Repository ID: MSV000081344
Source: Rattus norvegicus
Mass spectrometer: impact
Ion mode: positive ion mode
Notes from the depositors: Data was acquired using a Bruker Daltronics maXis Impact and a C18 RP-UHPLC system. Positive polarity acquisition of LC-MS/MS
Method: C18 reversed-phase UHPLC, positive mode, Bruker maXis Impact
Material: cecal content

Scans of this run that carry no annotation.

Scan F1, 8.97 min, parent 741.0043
Product m/z	height
103.0372	31.4
115.0747	41.3
117.0869	100.0
157.1224	60.2
175.1312	54.6
233.1725	35.8
313.1966	31.0
419.2400	28.1
447.2910	35.4
593.3505	31.4
714.4839	35.1

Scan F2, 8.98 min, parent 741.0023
Product m/z	height
87.0415	71.6
103.0365	49.1
115.0756	65.1
117.0879	87.0
157.1180	47.3
175.1307	100.0
233.1720	63.9
309.2757	69.2
419.2262	55.6
709.4361	49.7
737.4589	51.5

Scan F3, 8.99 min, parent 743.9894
Product m/z	height
87.0425	6.4
103.0388	6.2
117.0908	13.0
131.0689	6.7
157.1180	7.9
186.1222	13.6
233.1726	5.2
309.2711	5.1
447.2830	7.2
519.2581	9.2
593.3539	4.9
651.3831	5.6
743.9795	100.0

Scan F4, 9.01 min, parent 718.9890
Product m/z	height
99.0785	28.6
115.0722	35.7
117.0894	100.0
157.1197	43.5
175.1309	100.0
233.1800	36.0
375.2004	40.3
433.2375	32.2
447.2820	33.9
549.3190	28.6

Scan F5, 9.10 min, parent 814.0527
Product m/z	height
99.0796	68.2
115.0749	57.6
117.0895	100.0
147.0655	68.2
175.1287	96.2
233.1733	59.9
505.2930	58.3
607.3912	62.1

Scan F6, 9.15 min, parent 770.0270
Product m/z	height
99.0794	38.6
103.0377	56.0
115.0728	49.8
117.0527	36.1
117.0904	53.1
157.1225	53.5
175.1331	100.0
389.2446	35.3
448.2900	34.4
593.3425	56.4
651.4047	43.2
767.4614	32.8

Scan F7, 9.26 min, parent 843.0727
Product m/z	height
87.0433	32.3
99.0793	41.1
103.0367	31.3
115.0745	37.9
117.0526	24.5
117.0898	100.0
157.1219	49.5
158.0944	33.2
175.1307	44.5
191.0928	23.8
447.2584	23.8
681.4391	26.0
839.5435	36.1
843.0706	32.0

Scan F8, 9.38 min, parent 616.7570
Product m/z	height
87.0435	22.9
99.0789	35.2
103.0370	36.5
117.0897	44.0
184.8851	23.2
455.9811	28.0
477.9885	39.5
539.9980	100.0
558.0046	45.8
614.7245	42.2
615.0626	44.9

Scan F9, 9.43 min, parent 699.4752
Product m/z	height
117.0892	9.0
133.0854	10.5
175.1302	5.7
233.1767	5.6
331.2054	4.5
389.2438	10.0
447.2829	6.0
505.3258	7.3
699.4745	100.0

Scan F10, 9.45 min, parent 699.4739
Product m/z	height
157.1061	8.4
175.1310	12.9
177.1228	5.1
215.1452	5.1
233.1728	5.6
389.2466	9.0
447.2840	6.8
505.3316	10.8
563.3770	8.0
679.4578	6.0
680.4593	5.2
699.4728	100.0

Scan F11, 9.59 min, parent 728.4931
Product m/z	height
115.0730	4.1
117.0899	12.9
157.1047	6.9
175.1330	4.4
176.1341	3.3
186.1225	3.3
233.1716	4.8
291.2127	2.8
371.2263	3.7
389.2467	4.8
447.2871	10.6
505.3287	7.2
506.3329	3.3
563.3638	8.3
621.4073	4.2
673.7651	2.8
679.4488	5.7
725.4622	4.5
726.7825	3.1
728.4919	100.0

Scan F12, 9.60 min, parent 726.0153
Product m/z	height
117.0902	100.0
157.0996	20.6
157.1178	35.8
175.1303	62.3
186.1233	39.0
233.1725	41.1
331.2096	16.9
371.2337	16.7
389.2477	46.0
447.2842	66.2
448.2974	18.0
505.3288	38.8
563.3663	22.1
606.3785	16.5
621.4045	19.7
679.4441	23.6
722.8027	27.6
723.1450	24.2
723.4571	20.3

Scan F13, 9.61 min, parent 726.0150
Product m/z	height
99.0779	18.8
101.0960	14.0
115.0743	38.2
117.0901	100.0
157.1018	22.7
157.1219	27.8
175.1307	97.1
186.1203	29.4
215.1439	14.8
233.1717	46.4
313.2004	12.8
331.2086	24.0
389.2459	45.3
447.2914	52.0
448.2940	30.3
505.3325	67.7
563.3666	23.2
564.3768	18.7
621.4158	48.4
679.4572	23.9

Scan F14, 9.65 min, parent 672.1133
Product m/z	height
87.0426	36.7
89.0580	18.7
99.0788	43.0
103.0372	43.5
115.0732	25.4
117.0900	44.8
131.0711	20.5
133.0842	51.6
175.1284	26.6
177.1151	30.0
389.2111	19.1
389.2430	22.7
402.2467	19.4
403.2399	25.9
410.2468	18.9
419.2423	23.2
432.2601	22.7
447.2762	25.7
461.7817	17.1
463.2823	19.4
504.3096	18.0
637.4167	22.7
649.4183	19.1
668.7626	34.4
669.4268	100.0
669.7554	19.4
669.9280	87.2
670.4295	77.9

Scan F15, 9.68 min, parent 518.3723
Product m/z	height
190.8966	5.2
305.1267	22.7
361.1889	100.0
362.1936	20.9
417.2507	54.3
418.2545	12.6
473.3103	22.4
474.3168	11.8
515.3537	7.1

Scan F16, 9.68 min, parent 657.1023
Product m/z	height
87.0417	50.0
99.0801	79.2
103.0385	51.1
115.0741	66.2
117.0902	100.0
133.0853	65.5
144.0734	39.2
147.0647	48.9
151.0809	27.3
157.1196	73.7
175.1292	44.2
265.1622	29.5
391.1849	32.4
404.2528	33.1
419.2225	37.1
463.2459	51.8
549.3381	29.5
579.3321	30.2
579.3778	29.9
635.0917	39.2
637.3693	34.2
652.4116	29.5
653.7446	57.6
654.0883	71.6
654.4269	64.7

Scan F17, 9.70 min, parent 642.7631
Product m/z	height
81.0321	50.6
87.0428	45.5
89.0589	36.0
99.0781	40.3
103.0383	53.8
117.0889	100.0
133.0837	82.2
157.1203	58.9
175.1301	57.7
177.1104	33.2
191.1300	34.4
375.1874	36.0
419.2507	48.6
433.2436	32.0
461.2783	36.0
463.2791	54.2
491.2763	36.0
505.3316	30.4
507.3099	43.1
535.3061	45.1
563.3576	34.8
579.3685	36.4
607.3571	37.2
639.4062	40.7
639.7387	49.8
640.0740	64.4
640.4061	80.6

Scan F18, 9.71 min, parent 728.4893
Product m/z	height
87.0440	3.2
115.0750	5.9
117.0888	5.1
118.0927	3.2
133.0829	7.5
157.1021	4.4
175.1302	9.1
186.1257	3.8
313.2022	3.5
331.2045	3.8
389.2452	6.4
445.2729	3.6
447.2885	9.9
448.2938	4.6
505.3297	5.7
563.3753	6.1
564.3393	3.4
668.4424	3.3
673.4305	4.2
673.7639	6.2
674.0966	4.7
726.7878	5.2
728.4919	100.0

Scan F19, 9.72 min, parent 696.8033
Product m/z	height
87.0410	23.0
89.0571	24.7
99.0801	63.5
115.0726	35.1
117.0898	100.0
133.0844	63.5
157.1204	23.0
175.1316	93.3
233.1711	38.2
239.1446	27.8
367.2088	30.1
432.2666	25.6
447.2843	30.1
451.2420	27.5
463.2867	27.2
466.2758	21.9
477.2886	31.7
483.8012	27.5
491.3153	26.4
497.8064	21.9
505.2954	24.4
521.3203	38.5
579.3649	22.5
595.3611	33.7
609.3720	27.0
644.0771	26.1
667.4111	23.9
693.4580	25.6

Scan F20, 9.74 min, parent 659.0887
Product m/z	height
87.0435	13.2
99.0785	12.4
103.0358	10.3
117.0885	12.2
157.1205	9.5
175.1297	11.5
177.1109	10.4
233.1721	6.1
282.8145	6.9
344.1955	5.6
375.1920	6.7
405.2032	8.9
410.2554	5.8
447.2552	5.6
505.3280	6.4
609.3847	5.8
657.4231	7.7
659.0864	100.0

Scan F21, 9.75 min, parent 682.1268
Product m/z	height
89.0592	44.3
99.0777	53.0
108.0854	35.8
115.0699	35.1
117.0539	31.8
117.0883	100.0
133.0821	65.5
175.1307	65.2
233.1709	36.8
255.1486	35.8
313.1966	36.5
391.1865	31.8
419.2530	38.5
435.2151	33.1
435.2577	46.9
440.2675	36.2
447.2768	37.2
449.2694	33.1
461.2845	32.1
468.2869	34.8
551.3339	31.8
563.3400	35.5
565.3489	35.1
581.3410	32.8
651.4159	49.3
678.7709	44.6
679.4432	70.3
680.4480	39.5

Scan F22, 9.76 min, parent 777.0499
Product m/z	height
87.0423	33.0
99.0786	54.0
115.0733	67.3
117.0908	100.0
133.0848	40.0
157.1028	69.2
157.1230	38.7
175.1292	63.2
177.1091	51.8
179.1124	31.8
186.1238	49.5
233.1715	35.6
331.2066	32.7
375.2309	58.1
389.2466	65.1
433.2692	49.8
447.2917	49.8
448.2854	28.3
490.3093	31.1
505.3154	28.3
523.3069	29.2
607.3914	52.1
621.4110	30.2
679.4625	52.7
722.1263	48.9
722.4757	51.4
723.4846	34.0
775.4849	67.3

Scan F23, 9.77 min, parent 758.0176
Product m/z	height
87.0437	4.0
99.0793	7.3
108.0842	4.5
115.0736	8.3
117.0893	19.5
157.1199	6.5
175.1302	9.8
186.1231	6.8
233.1730	5.6
273.1870	3.4
291.2160	3.0
313.1930	4.9
331.2026	5.3
389.2450	14.8
447.2910	10.5
503.3111	3.9
505.3285	11.1
506.3162	4.0
563.3630	7.7
564.3749	4.2
621.4083	9.7
622.4051	3.0
679.4615	5.8
680.4527	3.2
707.4486	3.8
737.4859	7.3
756.5112	8.6
758.0131	100.0

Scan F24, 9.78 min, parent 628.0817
Product m/z	height
73.0451	36.5
87.0427	51.0
103.0370	50.6
108.0853	34.1
115.0743	75.7
117.0539	42.0
117.0872	52.5
157.1217	43.5
175.1281	52.1
223.0603	48.6
225.0510	36.5
299.0565	61.2
301.0593	35.3
355.0653	100.0
356.0731	44.7
381.2263	42.0
419.2237	43.1
447.2632	51.8
477.2552	31.8
491.3066	40.4
505.2932	51.0
607.7170	32.5
621.3938	39.2
623.3984	31.4
624.3713	34.5
624.7322	32.9
625.0626	99.2
625.3997	33.3

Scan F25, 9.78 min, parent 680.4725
Product m/z	height
87.0424	28.0
99.0780	32.6
115.0748	31.5
117.0889	88.7
133.0829	23.1
175.1326	45.2
177.1145	43.7
186.1256	15.6
233.1707	33.4
284.8096	18.9
375.2188	16.9
381.2387	16.1
389.2250	14.4
419.2481	16.1
425.2643	16.3
447.2769	19.9
469.2888	25.1
489.3043	14.4
505.2905	14.6
549.3529	17.8
563.3434	15.9
623.3862	14.6
665.4355	17.3
677.3981	21.6
677.4316	31.2
678.1032	48.2
678.4397	100.0
678.7705	61.0

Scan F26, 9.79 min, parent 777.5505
Product m/z	height
99.0778	31.5
115.0737	100.0
117.0887	52.3
157.1220	74.2
175.1310	45.0
186.1227	38.8
233.1726	69.2
389.2492	31.2
390.2497	29.6
433.2715	47.7
447.2840	54.2
491.3003	47.7
549.3467	30.0
607.3934	45.0
621.4125	68.8
665.4328	46.2
679.4407	39.6
722.4636	67.3
724.4802	30.4

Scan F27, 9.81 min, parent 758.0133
Product m/z	height
99.0789	3.0
115.0731	4.6
117.0888	12.6
133.0859	3.3
157.1031	4.8
157.1180	5.2
175.1298	8.5
186.1248	4.9
233.1732	3.5
244.1652	2.7
313.1956	3.5
331.2046	3.1
371.2391	2.4
389.2418	6.9
390.2493	2.5
447.2893	11.8
448.2936	2.9
503.3123	3.1
505.3337	6.9
506.3316	3.4
563.3710	9.6
564.3762	3.8
621.4144	6.6
679.4511	6.2
737.4999	4.8
738.4916	2.5
756.4810	3.9
758.0129	100.0

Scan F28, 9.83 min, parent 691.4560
Product m/z	height
87.0422	100.0
89.0572	33.4
97.0647	26.2
99.0776	35.2
103.0373	47.4
115.0723	22.7
117.0891	88.8
133.0847	38.6
157.1214	40.2
175.1313	39.4
177.1104	45.1
252.1623	23.4
284.8042	30.7
371.2337	36.9
389.2402	27.7
419.2274	27.9
447.2861	23.9
477.2905	25.9
504.2924	22.7
519.3160	22.9
565.3121	23.4
623.3978	26.4
651.3993	26.4
669.1027	31.2
681.3880	27.9
681.4438	23.4
688.4385	45.4
688.7706	24.2

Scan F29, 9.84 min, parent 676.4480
Product m/z	height
87.0422	44.6
103.0372	33.8
108.0850	44.6
115.0713	29.7
117.0898	100.0
133.0837	48.7
147.0990	23.3
157.1213	70.3
175.1302	69.0
177.1092	24.1
233.1687	34.4
366.2208	27.2
389.2393	31.3
405.2011	26.7
415.2525	24.4
419.2228	32.1
449.2325	23.6
461.2800	27.2
468.2883	28.7
621.4120	25.4
623.3907	32.6
637.3947	31.8
652.4236	24.1
654.4313	37.7
667.4172	28.5
673.4297	31.8
673.7681	45.4
674.0926	57.4

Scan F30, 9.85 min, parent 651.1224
Product m/z	height
87.0444	35.1
89.0572	42.8
99.0792	27.6
115.0707	24.7
117.0890	47.0
133.0844	38.2
157.1207	41.9
166.0884	28.2
175.1296	47.2
233.1723	34.7
363.1965	22.3
375.2348	25.6
388.2352	34.0
391.2328	21.6
419.2636	28.2
425.2614	21.4
433.2730	26.0
446.2685	31.6
447.2745	42.6
505.3280	34.4
535.3394	22.7
562.3464	21.0
621.3743	23.0
621.4096	21.4
637.4039	38.6
648.7407	100.0
649.0843	79.2
649.4171	66.0

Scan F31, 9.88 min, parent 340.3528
Product m/z	height
88.0733	20.8
340.3519	100.0

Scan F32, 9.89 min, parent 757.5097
Product m/z	height
81.0293	2.4
87.0426	4.7
99.0784	4.5
115.0731	2.7
117.0883	7.9
133.0830	3.2
157.1035	5.6
157.1171	5.2
175.1306	8.2
177.1129	3.0
186.1227	5.2
215.1418	5.1
233.1719	3.9
313.1933	3.3
371.2336	2.6
389.2455	6.4
447.2871	6.2
503.3092	2.6
505.3252	12.9
563.3633	6.9
564.3727	3.1
621.4035	8.9
622.4042	2.8
679.4526	7.9
702.4285	3.4
703.1171	3.4
737.4852	5.2
757.5090	100.0

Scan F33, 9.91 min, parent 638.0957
Product m/z	height
81.0678	26.9
87.0411	49.0
117.0895	100.0
133.0850	47.9
144.0748	62.3
157.1218	33.3
175.1282	74.6
177.1081	59.8
190.8970	32.1
233.1767	30.5
284.8105	36.7
363.1921	35.4
380.2437	36.2
389.2427	77.7
419.2553	27.7
425.2563	30.0
433.2682	33.8
447.2840	44.9
479.2694	46.1
505.3222	55.4
511.3148	29.0
537.3112	27.2
563.3658	44.6
564.3726	29.2
621.4073	67.4
634.4034	49.7
634.7404	64.9
635.3892	44.1

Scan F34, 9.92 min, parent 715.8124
Product m/z	height
87.0414	40.2
89.0573	32.1
99.0795	34.1
103.0370	25.0
115.0718	24.8
117.0877	98.4
133.0839	100.0
144.0725	24.8
157.1206	48.4
175.1301	47.3
177.1094	40.9
233.1726	44.1
388.2422	22.0
389.2358	23.2
393.2005	27.3
402.2473	22.0
405.2481	33.9
417.2570	25.2
446.2644	25.7
449.2642	23.6
498.2935	28.6
595.3668	28.4
658.4098	21.8
663.7627	22.9
712.4556	42.5
712.7596	22.3
712.7903	28.9
713.1369	47.0

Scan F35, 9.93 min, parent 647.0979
Product m/z	height
81.0700	24.6
87.0418	22.6
99.0786	31.4
103.0353	56.0
115.0718	32.9
117.0898	100.0
133.0851	30.7
157.1210	25.6
175.1277	36.2
233.1689	35.7
349.1855	28.9
389.2464	22.4
403.2224	22.4
419.2146	21.9
419.2620	26.1
433.2672	23.1
447.2604	23.4
505.3084	46.0
563.3326	29.6
563.3734	43.5
579.3661	22.6
621.4042	38.5
623.3896	23.6
624.7375	24.6
643.7316	36.9
644.0668	42.5
644.4031	27.9
645.1095	23.1

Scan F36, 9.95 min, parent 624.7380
Product m/z	height
393.9627	2.7
477.9812	3.8
539.9970	11.1
558.0066	3.6
622.0178	100.0
623.0199	14.9
624.7401	12.5

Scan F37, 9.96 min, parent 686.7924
Product m/z	height
87.0425	29.8
89.0564	45.0
99.0777	42.7
115.0720	61.3
117.0880	100.0
133.0835	40.0
157.1168	47.3
175.1276	53.0
177.1090	39.4
190.9017	40.7
191.1266	24.7
233.1712	25.6
347.1978	37.5
363.1929	30.5
417.2599	33.7
446.2753	25.4
447.2549	29.9
449.2238	24.4
463.2791	28.1
477.2963	24.9
482.3052	25.8
505.3007	48.8
535.3322	33.2
593.3755	24.7
623.3926	28.3
653.3983	24.5
683.4316	52.0
683.7724	29.4

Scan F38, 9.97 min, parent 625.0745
Product m/z	height
475.9831	2.4
477.9816	4.3
539.9944	10.4
558.0074	3.1
622.0171	100.0
623.0201	17.0
625.0721	12.5

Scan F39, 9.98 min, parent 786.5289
Product m/z	height
99.0776	1.9
115.0735	3.3
117.0883	7.6
157.1004	4.8
157.1173	5.1
175.1281	6.0
186.1204	4.1
215.1406	2.5
233.1694	5.6
244.1606	1.8
313.1961	2.0
331.2018	3.5
371.2308	2.5
389.2443	6.7
390.2491	1.9
447.2849	7.2
448.2906	2.3
505.3227	7.3
506.3349	2.2
561.3446	1.5
563.3648	8.4
564.3710	1.6
621.4044	8.2
622.4156	2.2
679.4460	5.9
680.4532	3.2
737.4772	3.4
786.5270	100.0

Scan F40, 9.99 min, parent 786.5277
Product m/z	height
81.0295	1.8
99.0772	1.8
117.0887	9.2
157.1012	4.2
157.1187	2.9
175.1288	7.8
186.1217	6.5
215.1419	2.6
233.1695	3.6
273.1811	1.9
313.1912	2.4
331.2050	3.0
371.2334	1.9
389.2425	7.2
447.2828	9.7
448.2913	2.3
505.3239	8.7
506.3280	2.7
561.3514	2.2
563.3665	9.7
564.3749	2.0
621.4052	8.3
622.4145	1.9
677.4395	1.9
679.4446	5.5
680.4518	4.2
737.4931	5.5
786.5258	100.0

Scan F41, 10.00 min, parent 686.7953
Product m/z	height
87.0419	29.6
89.0569	55.5
99.0781	51.4
115.0745	45.7
117.0877	100.0
133.0821	60.3
157.1199	62.8
175.1294	65.8
177.1097	37.6
190.8985	69.3
284.8111	25.9
313.1928	32.1
347.2018	27.3
361.2138	27.3
381.2306	27.3
389.2390	36.5
391.2234	32.3
393.1970	25.2
419.2590	28.7
432.2631	25.5
433.2714	36.9
447.2415	32.1
505.3271	31.4
563.3500	28.7
681.4319	48.4
683.1047	36.0
683.4285	61.7
683.7712	67.2

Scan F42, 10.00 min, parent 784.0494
Product m/z	height
99.0791	19.1
115.0716	22.7
117.0888	73.8
157.1006	32.5
157.1186	30.6
175.1295	56.7
186.1204	33.3
215.1404	20.6
233.1703	45.2
244.1620	14.5
313.1922	19.7
331.2060	21.1
389.2450	52.1
447.2846	63.4
448.2913	23.1
503.3145	15.4
505.3234	55.5
563.3648	59.7
564.3701	18.3
621.4087	39.2
622.4115	18.1
679.4521	35.7
680.4505	18.6
737.4896	33.9
780.8339	92.6
781.1691	100.0
781.5022	91.2
781.8345	33.0

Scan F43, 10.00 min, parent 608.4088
Product m/z	height
87.0434	40.7
117.0886	99.4
157.1199	44.2
175.1297	66.5
177.1090	53.6
184.8872	31.3
233.1674	30.1
313.1931	43.6
331.2014	31.3
333.1837	36.1
375.2292	27.0
381.2251	39.8
389.2413	59.9
391.2268	81.2
409.2546	30.4
410.2505	35.1
439.2639	29.5
439.7723	32.0
447.2334	27.6
447.2883	100.0
468.2890	47.7
505.3254	81.8
507.3003	27.3
526.3336	36.1
563.3632	51.1
564.3803	27.6
565.3392	30.7
605.3794	31.0

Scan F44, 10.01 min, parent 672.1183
Product m/z	height
87.0430	41.4
89.0569	56.5
115.0731	100.0
117.0874	59.8
133.0816	42.9
157.1211	51.1
158.0898	48.0
175.1288	98.5
233.1730	37.8
361.2132	37.2
405.2408	58.0
419.2542	37.8
439.2712	36.3
446.2750	64.6
477.2854	33.2
504.3210	45.3
505.3203	33.8
521.3196	53.2
551.3221	33.5
563.3650	43.8
593.3804	34.1
623.3819	34.7
637.4003	43.5
651.4144	38.7
668.4116	48.0
669.1006	52.9
669.4277	87.9
669.7693	37.5

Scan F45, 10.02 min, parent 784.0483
Product m/z	height
99.0781	21.8
115.0732	35.7
117.0885	100.0
157.1001	25.9
157.1198	24.1
175.1294	51.9
186.1200	23.5
215.1402	24.8
233.1691	37.3
291.2130	18.3
331.2051	18.3
389.2445	48.4
447.2847	66.2
505.3242	74.8
506.3311	14.7
561.3466	14.6
563.3637	62.5
564.3696	20.0
621.4059	55.6
622.4123	18.9
679.4480	49.1
680.4540	19.8
737.4911	37.2
738.4881	14.7
780.8322	71.6
781.1658	90.8
781.4979	58.2
781.8359	28.5

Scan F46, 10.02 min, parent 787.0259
Product m/z	height
99.0797	2.2
115.0722	2.6
117.0875	9.5
157.1022	4.5
175.1296	5.8
186.1217	5.3
215.1402	4.9
233.1710	4.4
244.1612	3.2
313.1892	3.2
331.2039	2.8
389.2435	8.7
390.2447	2.5
447.2864	12.9
448.2870	2.5
503.3098	2.0
505.3237	9.5
506.3192	3.0
563.3633	11.7
564.3692	3.6
621.4068	10.2
622.4071	2.6
679.4473	5.9
680.4529	3.7
737.4860	5.1
738.4900	3.1
785.5225	6.3
787.0281	100.0

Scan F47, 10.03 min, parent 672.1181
Product m/z	height
87.0412	40.4
89.0581	34.8
99.0773	32.8
115.0728	48.6
117.0890	100.0
133.0818	57.0
157.1207	32.6
175.1283	60.7
177.1115	29.8
233.1696	39.7
319.1654	36.3
375.2299	29.4
388.2285	29.6
419.2528	55.5
447.2814	47.7
475.2856	27.6
505.3224	27.4
535.3369	33.5
581.3472	30.4
593.3776	32.0
621.4026	28.1
637.3943	31.3
667.4025	30.7
668.4338	42.6
668.7589	84.9
669.0906	52.1
669.4238	59.6
669.9310	30.7

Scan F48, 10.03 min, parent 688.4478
Product m/z	height
87.0414	3.9
89.0555	3.6
99.0783	6.0
103.0374	3.8
115.0719	4.6
117.0870	12.1
133.0843	5.1
157.1195	5.6
166.0868	4.1
175.1300	11.7
177.1065	5.0
190.8964	3.4
233.1698	3.8
313.1942	3.6
375.2241	4.1
382.2179	3.6
389.2326	3.5
393.1997	4.3
433.2658	3.9
468.2777	3.9
469.2909	3.4
491.3066	4.6
505.3179	4.3
563.3618	5.9
621.4053	4.1
625.3638	3.8
639.3755	3.3
688.4453	100.0

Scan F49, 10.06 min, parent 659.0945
Product m/z	height
87.0411	4.2
89.0536	3.5
99.0763	5.3
115.0716	5.0
117.0880	4.7
133.0812	6.2
157.1188	4.1
175.1312	5.9
176.1335	2.8
177.1101	3.3
233.1705	3.3
284.8091	3.0
352.2053	4.0
366.2227	2.9
375.2255	2.7
388.7369	2.9
389.2421	5.3
391.2187	4.3
419.2522	5.6
446.2801	2.9
477.2968	2.8
505.3120	3.1
521.3137	3.5
535.3304	2.9
551.3214	2.8
565.3456	4.1
593.3730	4.3
659.0930	100.0

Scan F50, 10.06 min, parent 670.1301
Product m/z	height
87.0410	20.7
89.0567	21.8
99.0749	13.3
115.0735	26.2
117.0885	42.8
133.0847	16.9
157.1199	24.7
166.0868	11.9
175.1284	26.4
233.1732	17.1
349.1781	12.8
375.2306	16.7
389.2387	20.5
396.2223	10.9
434.2697	11.0
447.2755	15.8
465.2616	11.7
476.2862	17.3
505.3159	28.4
535.3295	16.0
563.3632	29.9
565.3425	11.8
581.3319	13.4
621.4085	22.3
622.4183	12.1
623.4005	14.2
668.0907	75.7
668.4220	100.0

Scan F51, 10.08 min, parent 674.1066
Product m/z	height
87.0428	6.1
99.0784	8.2
115.0732	7.0
117.0878	13.8
133.0830	6.4
144.0753	6.4
157.1187	4.7
175.1299	5.3
233.1697	4.3
313.1868	4.3
331.1870	4.7
349.1791	8.0
371.2280	5.4
389.2387	7.9
407.2124	4.9
418.2516	7.0
447.2687	12.0
491.2731	6.4
493.2843	4.3
503.3168	4.2
505.3171	9.7
563.3648	8.8
564.3790	4.3
581.3347	6.2
593.3709	4.7
621.3984	9.5
639.3752	7.1
674.1024	100.0
